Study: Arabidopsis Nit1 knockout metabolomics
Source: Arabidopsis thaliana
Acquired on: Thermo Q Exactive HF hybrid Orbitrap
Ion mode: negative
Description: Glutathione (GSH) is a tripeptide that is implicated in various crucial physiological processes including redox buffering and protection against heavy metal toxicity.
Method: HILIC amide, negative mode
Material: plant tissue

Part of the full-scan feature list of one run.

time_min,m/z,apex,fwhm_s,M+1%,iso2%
6.66,335.135,3.7e5,2,-,-
6.66,457.245,3.5e5,2,-,-
6.66,517.183,3.5e5,3,-,-
6.66,319.031,3.4e5,5,-,-
6.66,548.178,3.3e5,4,-,-
6.66,216.993,3.2e5,4,-,-
6.66,403.161,3.2e5,2,-,-
6.66,447.151,3.1e5,2,-,-
6.66,563.177,2.9e5,2,-,-
6.66,341.088,2.9e5,3,-,-
6.66,231.098,2.7e5,2,-,-
6.66,313.045,2.7e5,2,-,-
6.66,267.982,2.6e5,1,-,-
6.66,245.067,2.4e5,3,-,-
6.67,408.079,1.0e6,3,15,-
6.67,149.045,5.3e5,2,-,-
6.67,108.020,2.6e5,2,-,-
6.67,337.070,2.4e5,2,-,-
6.68,321.038,2.0e6,3,18,34
6.68,691.174,4.0e5,2,-,-
6.69,571.131,3.1e6,2,23,7
6.69,477.089,2.5e6,3,19,5
6.69,100.003,2.1e6,3,-,-
6.69,631.153,2.1e6,2,29,-
6.69,153.868,1.0e6,5,-,-
6.69,480.118,9.5e5,2,-,-
6.69,205.839,9.2e5,4,-,-
6.69,207.836,8.9e5,4,-,-
6.69,101.023,8.5e5,15,-,-
6.69,155.865,7.2e5,5,-,-
6.69,231.931,7.0e5,3,-,-
6.69,193.815,6.8e5,3,-,-
6.69,108.021,6.7e5,2,-,-
6.69,71.265,6.3e5,3,-,-
6.69,540.140,5.6e5,2,-,-
6.69,263.117,4.5e5,3,-,-
6.69,124.039,4.3e5,3,-,-
6.69,143.034,4.0e5,3,-,-
6.69,203.056,3.9e5,3,-,-
6.69,537.110,3.7e5,2,-,-
6.69,134.864,3.7e5,6,-,-
6.69,71.266,3.6e5,3,-,-
6.69,152.011,3.4e5,3,-,-
6.69,445.904,3.1e5,3,-,-
6.69,447.900,2.8e5,3,-,-
6.69,196.811,2.8e5,3,-,-
6.69,172.842,2.6e5,3,-,-
6.69,187.941,2.6e5,3,-,-
6.69,625.142,2.5e5,2,-,-
6.69,209.833,2.4e5,3,-,-
6.69,197.066,2.1e6,4,9,-
6.69,348.058,1.9e6,3,12,-
6.69,201.802,1.4e6,4,-,-
6.69,208.064,3.9e5,3,-,-
6.69,459.078,3.5e5,2,-,-
6.69,241.047,2.9e5,4,-,-
6.70,152.001,4.0e5,2,-,-
6.71,254.015,2.5e6,5,7,1
6.71,255.822,2.0e6,5,-,-
6.71,257.819,1.9e6,5,-,-
6.71,337.105,9.5e5,2,-,-
6.71,179.840,4.4e5,3,-,-
6.71,358.995,3.7e5,2,-,-
6.71,386.013,2.6e5,2,-,-
6.71,187.860,2.4e5,3,-,-
6.72,108.901,1.2e6,2,-,-
6.72,110.898,8.2e5,2,-,-
6.72,72.992,7.4e5,2,-,-
6.72,135.920,6.6e5,1,-,-
6.72,162.939,5.5e5,2,-,-
6.72,321.092,3.6e5,2,-,-
6.72,177.043,3.6e5,2,-,-
6.72,146.965,2.8e5,1,-,-
6.73,158.045,2.2e6,6,5,-
6.73,170.038,4.5e5,2,-,-
6.73,463.049,4.2e5,2,25,6
6.73,147.065,4.0e5,2,-,-
6.73,81.045,2.6e5,3,-,-
6.73,118.930,6.5e5,2,-,-
6.73,145.949,3.3e5,2,-,-
6.73,286.854,2.7e5,2,-,-
6.74,219.014,5.5e5,4,7,-
6.75,203.082,1.6e6,2,11,-
6.76,287.044,7.3e5,2,15,7
6.76,248.033,2.6e6,2,10,6
6.76,124.990,1.3e6,2,2,5
6.76,233.078,7.0e5,3,10,-
6.76,143.045,4.2e5,3,-,-
6.76,415.956,2.4e5,3,-,-
6.78,739.211,3.4e5,2,35,15
6.79,378.204,4.9e5,2,23,-
6.79,128.952,4.2e5,3,-,-
6.80,91.002,1.8e6,3,3,-
6.81,343.107,6.1e5,3,15,-
6.83,128.953,7.8e5,3,-,-
6.83,128.984,1.2e6,4,-,-
6.84,128.931,9.4e5,4,-,-
6.84,128.556,2.6e5,2,-,-
6.84,129.362,2.6e5,2,-,-
6.86,61.987,1.6e6,7,-,-
6.86,339.109,2.7e5,3,-,-
6.88,128.985,1.3e6,2,-,-
6.88,128.967,3.8e5,5,-,-
6.89,214.048,3.2e5,2,-,-
6.90,130.086,1.1e6,3,-,-
6.90,478.089,6.9e5,2,-,-
6.90,552.763,3.9e5,6,-,-
6.90,562.050,3.6e5,2,-,-
6.92,632.729,2.1e6,5,9,59
6.92,716.691,9.5e5,5,11,60
6.92,384.840,5.6e5,5,-,-
6.92,800.652,5.3e5,5,-,-
6.92,802.651,4.7e5,4,9,-
6.92,300.878,4.4e5,6,-,-
6.92,74.220,3.1e5,7,-,-
6.92,636.725,2.7e5,5,-,-
6.93,468.801,3.6e5,5,-,-
6.95,61.987,1.5e6,1,-,-
6.96,385.114,2.9e5,2,-,-
6.96,91.002,1.7e6,17,-,-
6.98,61.987,1.9e6,2,-,-
6.98,352.104,4.8e5,3,17,-
6.98,220.047,3.4e5,2,8,9
6.99,449.142,3.0e5,2,21,-
7.00,239.067,2.7e5,2,12,-
7.00,162.059,2.7e5,2,-,-
7.01,99.008,3.0e5,4,-,-
7.02,61.987,2.0e6,2,-,-
7.03,181.071,5.0e5,3,6,-
7.03,327.130,3.6e5,4,14,-
7.03,351.157,3.5e5,4,17,-
7.03,325.108,2.6e5,2,15,-
7.03,277.119,2.7e5,4,-,-
7.05,61.987,2.0e6,2,-,-
7.06,341.124,2.4e5,3,19,-
7.06,89.023,7.4e5,4,-,-
7.07,130.086,2.9e6,3,7,-
7.07,266.088,2.7e6,7,11,2
7.07,220.082,1.5e6,7,9,1
7.07,133.050,1.3e6,5,-,-
7.07,351.177,1.0e6,3,16,3
7.07,214.048,8.2e5,3,8,7
7.07,100.039,2.7e5,7,7,-
7.07,71.013,2.7e5,3,-,-
7.10,351.069,1.1e6,3,15,8
7.11,299.077,3.4e5,3,16,-
7.11,345.083,3.2e5,3,16,-
7.12,145.949,7.5e5,8,-,-
7.13,142.998,2.4e6,7,5,1
7.13,133.050,2.3e6,2,-,-
7.13,330.120,1.7e6,3,15,2
7.13,352.104,9.3e5,3,17,2
7.13,219.014,8.6e5,12,-,-
7.13,99.008,6.8e5,9,5,-
7.13,129.018,6.3e5,15,-,-
7.13,162.939,5.1e5,4,-,-
7.13,100.932,4.2e5,3,-,-
7.13,113.023,3.4e5,5,-,-
7.13,354.141,2.4e5,7,15,-
7.14,189.040,2.3e6,3,8,1
7.14,196.028,1.4e6,5,5,4
7.14,467.141,2.5e5,2,25,-
7.15,341.109,2.5e5,5,16,-
7.16,162.939,5.8e5,8,-,-
7.18,133.050,2.6e6,3,8,-
7.18,340.126,4.2e5,3,13,-
7.18,75.007,3.1e5,3,-,-
7.19,269.088,6.8e5,4,10,2
7.19,146.965,3.8e5,4,-,-
7.21,89.023,2.4e6,5,-,-
7.21,210.044,4.0e5,3,8,-
7.21,329.088,3.8e5,3,12,-
7.23,464.073,1.1e6,2,15,11
7.23,75.007,6.8e5,2,-,-
7.25,71.013,1.5e6,4,-,-
7.25,296.099,5.0e5,3,13,-
7.25,85.028,2.9e5,5,-,-
7.25,283.069,3.4e5,3,10,-
7.26,145.949,4.9e5,8,-,-
7.28,255.072,1.8e6,11,10,3
7.29,209.009,6.3e5,3,12,-
7.29,99.008,5.2e5,3,-,-
7.29,78.985,2.7e5,2,-,-
7.29,259.049,1.4e6,2,9,6
7.29,155.009,4.4e5,2,-,-
7.30,148.043,1.7e6,3,-,-
7.30,146.965,1.2e6,5,-,-
7.30,327.130,8.9e5,3,12,-
7.30,116.034,5.0e5,4,-,-
7.30,239.020,3.6e5,2,-,-
7.30,344.120,2.7e5,3,-,-
7.30,74.023,2.4e5,1,-,-
7.31,340.125,1.8e6,3,12,3
7.32,100.933,7.7e5,2,-,-
7.32,87.007,9.4e5,6,-,-
7.32,227.019,4.6e5,4,-,-
7.32,98.024,2.7e5,6,-,-
7.33,111.008,6.2e5,12,-,-
7.33,219.077,4.0e5,2,-,-
7.34,158.045,3.1e6,19,-,-
7.34,223.065,8.1e5,8,8,-
7.34,338.110,8.0e5,19,-,-
7.34,176.002,6.7e5,5,-,-
7.34,403.125,5.7e5,3,15,-
7.34,174.076,5.6e5,7,-,-
7.34,201.088,4.1e5,2,-,-
7.34,147.065,4.0e5,20,7,-
7.34,384.097,3.0e5,2,-,-
7.34,356.066,2.5e5,5,-,-
7.34,130.957,2.5e5,17,-,-
7.34,112.039,2.4e5,11,-,-
7.35,228.033,3.1e5,3,-,-
7.36,131.034,1.5e6,6,-,-
7.36,565.178,3.0e6,3,25,5
7.36,385.114,2.1e6,3,17,-
7.36,469.076,3.2e5,3,-,-
7.36,344.099,3.0e5,3,-,-
7.36,374.113,2.6e5,10,-,-
7.37,100.933,1.0e6,2,-,-
7.37,99.008,7.0e5,5,-,-
7.38,87.008,1.4e6,4,-,-
7.38,244.119,9.7e5,8,14,-
7.38,129.018,9.2e5,5,-,-
7.38,339.112,4.0e5,3,9,-
7.38,231.098,3.5e5,2,-,-
7.39,471.151,9.3e5,3,20,-
7.39,315.072,7.7e5,3,19,-
7.40,322.115,1.1e6,3,14,-
7.40,142.050,1.0e6,3,-,-
7.41,233.030,8.9e5,2,10,-
7.41,194.049,7.2e5,10,-,-
7.41,218.033,6.0e5,10,21,-
7.41,323.080,4.5e5,2,-,-
7.41,226.035,3.5e5,3,-,-
7.41,72.016,3.2e5,6,-,-
7.41,218.049,3.1e5,2,-,-
7.41,553.142,2.6e5,3,15,-
7.42,131.034,3.2e6,8,-,-
7.42,100.932,1.3e6,5,-,-
7.42,299.099,4.3e5,9,-,-
7.42,179.100,3.5e5,11,-,-
7.42,165.040,3.3e5,14,-,-
7.42,207.029,3.1e5,6,-,-
7.42,403.125,3.2e5,3,-,-
7.42,223.025,3.0e5,4,-,-
7.43,203.056,1.3e6,3,11,-
7.43,129.975,7.2e5,14,-,-
7.44,356.121,3.2e5,2,-,-
7.46,340.125,3.4e6,3,11,-
7.46,87.008,1.9e6,6,5,15
7.46,85.028,1.6e6,8,6,-
7.46,191.019,1.2e6,15,-,-
7.46,95.013,8.2e5,10,6,-
7.46,125.023,6.6e5,12,-,-
7.46,144.922,4.3e5,16,-,-
7.46,353.073,3.8e5,10,-,-
7.46,370.064,3.4e5,6,-,-
7.46,264.073,3.1e5,12,-,-
7.46,97.028,2.8e5,10,-,-
7.46,115.039,2.4e5,8,-,-
7.47,149.045,2.9e6,11,6,-
7.47,173.008,2.2e6,12,8,-
7.47,193.053,1.7e6,7,9,9
7.47,146.965,1.5e6,10,-,-
7.47,315.072,1.3e6,3,17,-
7.47,129.018,1.2e6,5,9,-
7.47,99.008,9.7e5,7,-,-
7.47,163.024,8.6e5,14,-,-
7.47,129.975,8.4e5,4,-,-
7.47,154.998,6.7e5,10,-,-
7.47,383.065,6.5e5,10,17,-
7.47,367.105,4.3e5,12,-,-
7.47,60.513,3.9e5,12,-,-
7.47,73.028,3.9e5,11,-,-
7.47,115.920,3.5e5,16,-,-
7.47,63.991,3.4e5,11,-,-
7.47,401.076,2.6e5,10,-,-
7.47,196.946,2.4e5,17,-,-
7.48,313.114,2.2e6,16,12,-
7.48,373.118,1.3e6,6,-,-
7.48,202.072,7.0e5,7,-,-
7.48,160.007,3.8e5,3,-,-
7.48,368.120,3.2e5,14,-,-
7.49,341.109,5.3e5,3,-,-
7.51,128.958,1.6e6,3,-,-
7.51,87.008,1.1e6,6,-,-
7.51,158.045,2.6e6,4,-,-
7.51,283.078,1.1e6,23,-,-
7.51,358.099,1.1e6,4,-,-
7.51,330.104,4.1e5,4,-,-
7.51,256.059,3.3e5,8,-,-
7.52,128.034,2.3e6,2,-,-
7.52,100.932,1.1e6,6,-,-
7.52,299.077,8.5e5,3,16,-
7.52,144.077,3.8e5,3,-,-
7.53,226.996,1.5e6,2,8,31
7.53,534.019,4.3e5,3,-,-
7.53,223.024,3.3e5,2,-,-
7.53,88.987,2.4e5,4,-,-
7.54,236.005,1.1e6,3,6,-
7.54,303.036,4.6e5,3,-,-
7.54,518.045,4.5e5,3,18,-
7.54,363.116,3.6e5,2,-,-
7.54,117.018,2.6e5,15,-,-
7.55,272.063,1.8e6,2,9,-
7.55,245.043,4.2e5,3,-,-
7.55,208.028,2.8e5,2,18,-
7.55,208.985,2.6e5,3,-,-
7.55,146.965,2.3e6,3,-,-
7.55,128.958,1.1e6,2,-,-
7.55,160.061,1.1e6,4,7,-
7.55,172.061,9.5e5,4,7,-
7.55,99.008,7.9e5,12,-,-
7.55,352.125,7.5e5,4,14,-
7.55,115.002,3.6e5,1,-,-
7.55,359.099,2.9e5,2,21,-
7.55,360.130,2.6e5,2,-,-
7.57,105.018,2.2e6,2,-,-
7.57,234.023,4.6e5,2,-,-
7.58,133.066,4.9e5,2,-,-
7.59,61.987,2.7e6,3,-,-
7.60,248.960,3.1e6,3,5,-
7.60,316.948,2.2e6,3,6,-
7.60,180.972,1.8e6,4,3,-
7.60,384.936,1.0e6,3,-,-
7.60,452.923,8.8e5,3,9,-
7.60,520.911,6.1e5,2,-,-
7.60,505.032,4.0e5,5,-,-
7.60,588.899,3.3e5,3,-,-
7.60,414.007,2.4e5,3,-,-
7.61,278.032,1.5e6,5,8,-
7.61,572.017,3.6e5,4,-,-
7.61,506.024,3.1e5,5,-,-
7.61,332.982,3.0e5,5,-,-
7.61,174.967,2.8e5,5,-,-
7.62,346.019,4.2e5,5,-,-
7.62,233.067,2.5e5,2,-,-
7.62,181.071,2.9e6,4,6,-
7.62,504.029,2.1e6,4,-,-
7.62,196.022,1.4e6,4,5,-
7.62,304.068,1.1e6,5,-,-
7.62,243.012,9.6e5,5,-,-
7.62,341.109,6.9e5,4,12,-
7.62,125.023,6.7e5,5,-,-
7.62,231.048,6.7e5,4,-,-
7.62,184.058,5.2e5,4,-,-
7.62,384.080,5.2e5,4,-,-
7.62,361.068,3.3e5,5,-,-
7.62,338.074,3.3e5,3,-,-
7.62,182.043,3.1e5,3,-,-
7.62,178.047,3.0e5,4,-,-
7.62,391.123,2.7e5,3,-,-
7.62,156.052,2.6e5,13,-,-
7.62,227.077,2.5e5,4,-,-
7.62,177.022,2.5e5,4,-,-
7.63,85.028,1.7e6,6,8,-
7.63,296.135,1.1e6,4,-,-
7.63,149.036,5.9e5,5,-,-
7.63,83.013,4.6e5,7,-,-
7.63,223.028,4.2e5,5,-,-
7.63,201.001,2.7e5,9,-,-
7.63,115.039,2.7e5,6,-,-
7.63,176.021,2.6e5,2,-,-
7.63,293.125,2.6e5,5,-,-
7.63,221.066,2.5e5,4,-,-
7.64,131.034,3.4e6,5,6,-
7.64,297.119,2.6e6,4,13,-
7.64,309.113,1.7e6,6,17,4
7.64,172.097,1.4e6,6,-,-
7.64,95.013,1.1e6,5,-,-
7.64,376.038,3.7e5,5,-,-
7.64,272.961,3.1e5,4,-,-
7.64,97.028,2.9e5,4,-,-
7.64,250.978,2.7e5,4,-,-
7.64,168.033,2.5e6,4,-,-
7.64,87.007,2.4e6,6,-,-
7.64,182.990,1.8e6,5,-,-
7.64,422.026,1.7e6,5,-,-
7.64,106.980,1.3e6,6,-,-
7.64,146.045,1.3e6,3,-,-
7.64,116.071,1.3e6,6,-,-
7.64,313.130,1.1e6,3,-,-
7.64,326.110,9.5e5,3,9,-
7.64,390.054,6.7e5,5,9,-
7.64,114.055,6.4e5,2,-,-
7.64,73.028,5.9e5,6,-,-
7.64,324.138,5.9e5,4,-,-
7.64,122.024,5.3e5,3,-,-
7.64,120.995,3.9e5,2,-,-
7.64,301.060,3.7e5,3,-,-
7.64,351.156,3.7e5,7,-,-
7.64,189.076,3.3e5,3,-,-
7.64,222.052,3.3e5,4,-,-
7.64,165.065,2.7e5,5,-,-
7.64,237.062,2.6e5,6,-,-
7.64,223.045,2.6e5,4,-,-
7.64,216.051,2.6e5,5,-,-
7.65,294.120,9.4e5,2,7,-
7.65,277.054,2.9e5,3,-,-
7.66,293.099,5.9e5,2,-,-
